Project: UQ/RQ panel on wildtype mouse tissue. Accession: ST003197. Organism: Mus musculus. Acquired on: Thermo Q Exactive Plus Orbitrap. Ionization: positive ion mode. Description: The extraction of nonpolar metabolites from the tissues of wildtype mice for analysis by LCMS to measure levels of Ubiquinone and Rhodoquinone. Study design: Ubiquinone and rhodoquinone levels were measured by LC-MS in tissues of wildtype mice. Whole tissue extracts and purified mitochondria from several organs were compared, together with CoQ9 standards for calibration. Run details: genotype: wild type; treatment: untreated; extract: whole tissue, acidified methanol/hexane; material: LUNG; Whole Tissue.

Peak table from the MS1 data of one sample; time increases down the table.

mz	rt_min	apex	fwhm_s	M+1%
644.492	7.92	2.7e4	4	-
751.499	7.92	2.5e4	20	-
950.668	7.94	2.8e4	13	-
734.571	7.94	2.5e4	21	-
723.479	7.94	2.4e4	4	-
951.667	7.95	5.5e4	5	-
679.455	7.95	4.2e4	12	-
635.411	7.95	3.9e4	15	-
813.620	7.95	3.7e4	21	-
803.609	7.95	3.5e4	11	-
906.664	7.95	3.5e4	16	-
759.580	7.95	3.4e4	37	-
946.727	7.95	3.4e4	41	-
993.672	7.95	3.3e4	40	-
842.698	7.95	3.3e4	4	-
901.689	7.95	3.0e4	19	-
968.643	7.95	2.8e4	10	-
903.605	7.95	2.6e4	9	-
963.723	7.95	2.6e4	24	-
600.471	7.95	2.5e4	38	-
959.712	7.95	2.4e4	18	-
973.731	7.95	2.4e4	10	-
633.449	7.95	2.3e4	15	-
942.734	7.96	2.5e4	4	-
787.440	7.96	2.3e4	14	-
679.464	7.98	3.9e4	6	-
688.521	8.00	2.4e4	9	-
924.748	8.01	5.1e4	15	-
773.556	8.01	3.1e4	5	-
916.689	8.01	2.8e4	14	-
957.712	8.01	2.5e4	8	-
955.724	8.01	2.4e4	2	-
906.262	8.01	6.3e4	12	-
907.266	8.01	5.9e4	12	86
899.729	8.01	4.8e4	4	-
811.590	8.01	2.8e4	2	-
797.527	8.01	2.8e4	4	-
723.470	8.01	2.4e4	2	-
968.665	8.01	2.3e4	5	-
621.439	8.02	5.9e4	8	-
967.657	8.02	4.4e4	3	-
923.617	8.02	3.5e4	3	-
786.603	8.02	3.0e4	9	-
877.570	8.02	2.5e4	2	-
758.592	8.02	2.3e4	37	-
648.473	8.02	2.3e4	4	-
675.502	8.03	2.7e4	8	-
947.721	8.03	2.7e4	2	-
861.638	8.03	3.9e4	23	-
924.786	8.03	3.9e4	1	-
967.646	8.03	3.8e4	3	65
647.460	8.03	3.7e4	1	-
942.728	8.03	2.8e4	2	-
640.586	8.03	2.5e4	50	-
923.630	8.03	3.0e4	1	-
803.602	8.03	2.8e4	2	-
930.690	8.03	2.3e4	3	-
787.599	8.04	3.1e4	3	-
865.682	8.04	5.4e4	2	-
916.705	8.04	2.7e4	2	-
900.686	8.04	2.6e4	1	-
846.626	8.04	2.6e4	10	-
777.573	8.04	2.3e4	6	-
793.550	8.04	3.6e4	3	-
673.481	8.04	2.5e4	1	54
644.495	8.05	2.4e4	1	-
955.732	8.05	2.5e4	3	-
615.591	8.05	5.7e4	3	-
789.532	8.05	2.3e4	7	-
951.682	8.06	5.1e4	1	-
813.627	8.06	3.1e4	2	-
644.505	8.06	2.6e4	2	-
666.453	8.06	2.5e4	20	-
788.604	8.06	2.4e4	16	-
671.466	8.06	2.6e4	9	-
969.720	8.07	2.4e4	1	-
821.587	8.07	2.4e4	4	-
749.530	8.07	2.3e4	10	-
679.475	8.08	4.9e4	11	-
665.455	8.09	5.7e4	1	-
967.656	8.09	5.0e4	2	-
757.572	8.09	3.6e4	162	-
916.696	8.09	3.1e4	4	-
833.438	8.09	2.9e4	3	-
705.507	8.09	2.5e4	2	-
644.492	8.09	2.4e4	3	-
621.437	8.09	5.5e4	2	-
949.668	8.09	5.4e4	27	61
952.672	8.09	2.6e4	1	-
930.706	8.09	2.5e4	6	-
890.635	8.09	2.4e4	2	-
927.734	8.09	6.1e4	4	-
619.426	8.09	4.3e4	1	-
902.688	8.09	3.8e4	57	-
861.612	8.09	2.7e4	1	-
796.534	8.09	2.7e4	2	-
785.581	8.10	3.4e4	4	-
872.746	8.10	3.3e4	2	-
995.689	8.10	2.4e4	3	-
951.667	8.10	5.2e4	5	-
945.729	8.10	4.1e4	5	76
683.362	8.10	4.1e4	2	-
949.660	8.10	3.8e4	1	-
813.620	8.10	3.7e4	3	-
743.433	8.10	3.4e4	4	-
963.728	8.10	3.0e4	5	-
811.585	8.10	2.7e4	2	-
955.731	8.10	2.5e4	3	-
888.759	8.10	2.5e4	2	-
772.527	8.10	2.4e4	5	-
952.689	8.10	2.5e4	1	-
639.352	8.10	4.1e4	2	-
800.565	8.10	2.3e4	4	-
969.728	8.11	3.4e4	2	-
723.476	8.11	2.6e4	6	-
751.504	8.11	2.4e4	2	-
621.429	8.11	4.8e4	1	-
679.470	8.11	4.1e4	2	-
872.754	8.13	2.5e4	2	-
811.581	8.13	2.5e4	1	-
773.555	8.13	3.9e4	11	-
647.462	8.13	3.7e4	1	57
793.555	8.13	3.0e4	1	-
833.563	8.13	3.0e4	14	-
827.608	8.13	2.8e4	5	-
954.727	8.13	2.7e4	3	-
639.337	8.13	6.0e4	6	32
949.666	8.13	5.7e4	4	-
941.725	8.13	5.3e4	4	-
929.702	8.13	4.6e4	6	-
923.627	8.13	4.3e4	10	-
635.414	8.13	3.9e4	8	-
952.690	8.13	3.3e4	3	-
942.717	8.13	3.2e4	5	-
793.542	8.13	3.2e4	1	-
673.490	8.13	3.1e4	6	-
813.628	8.13	3.0e4	3	-
993.669	8.13	3.0e4	5	-
809.546	8.13	2.9e4	11	-
833.416	8.13	2.8e4	40	-
955.719	8.13	2.7e4	4	50
849.586	8.13	2.7e4	7	-
758.445	8.13	2.7e4	6	-
788.599	8.13	2.7e4	8	-
959.708	8.13	2.6e4	4	70
888.741	8.13	2.6e4	2	-
797.546	8.13	2.6e4	2	46
890.632	8.13	2.6e4	2	-
973.739	8.13	2.5e4	8	-
609.357	8.13	2.5e4	32	-
853.587	8.13	2.3e4	5	-
688.400	8.13	2.8e4	8	-
758.589	8.13	2.5e4	6	-
675.508	8.13	2.3e4	2	-
777.575	8.13	2.3e4	6	-
751.496	8.14	2.7e4	9	-
688.511	8.14	2.3e4	2	-
753.492	8.14	3.4e4	31	-
681.498	8.14	3.1e4	23	-
639.353	8.14	4.4e4	2	37
843.688	8.14	3.1e4	2	-
841.686	8.14	5.8e4	58	-
649.436	8.14	5.1e4	15	-
677.477	8.14	3.6e4	7	-
872.744	8.14	3.2e4	7	-
959.718	8.14	2.6e4	5	-
761.595	8.14	2.4e4	3	-
930.706	8.14	2.4e4	3	-
847.637	8.14	2.4e4	1	-
951.666	8.15	6.8e4	1	-
647.474	8.15	5.3e4	9	-
701.398	8.15	4.3e4	24	-
861.611	8.15	4.3e4	1	-
814.654	8.15	4.1e4	10	-
950.655	8.15	3.4e4	3	-
785.576	8.15	3.4e4	8	-
968.652	8.15	3.1e4	7	-
815.640	8.15	3.1e4	6	-
942.734	8.15	3.1e4	2	-
957.709	8.15	3.0e4	5	-
955.736	8.15	2.9e4	2	65
969.713	8.15	2.9e4	1	60
851.570	8.15	2.8e4	5	-
903.618	8.15	2.8e4	3	-
800.566	8.15	2.4e4	1	-
602.601	8.15	2.4e4	2	-
621.440	8.16	5.9e4	5	-
796.536	8.16	2.8e4	4	80
833.575	8.16	2.7e4	2	-
811.591	8.16	2.4e4	2	-
688.389	8.16	2.3e4	1	-
901.687	8.16	2.8e4	2	-
786.602	8.16	2.6e4	7	-
633.448	8.16	2.5e4	3	-
839.651	8.17	2.8e4	1	-
644.380	8.17	2.5e4	3	-
621.432	8.17	4.7e4	1	-
615.591	8.18	4.7e4	3	-
748.531	8.18	2.9e4	1	-
810.556	8.18	2.5e4	2	-
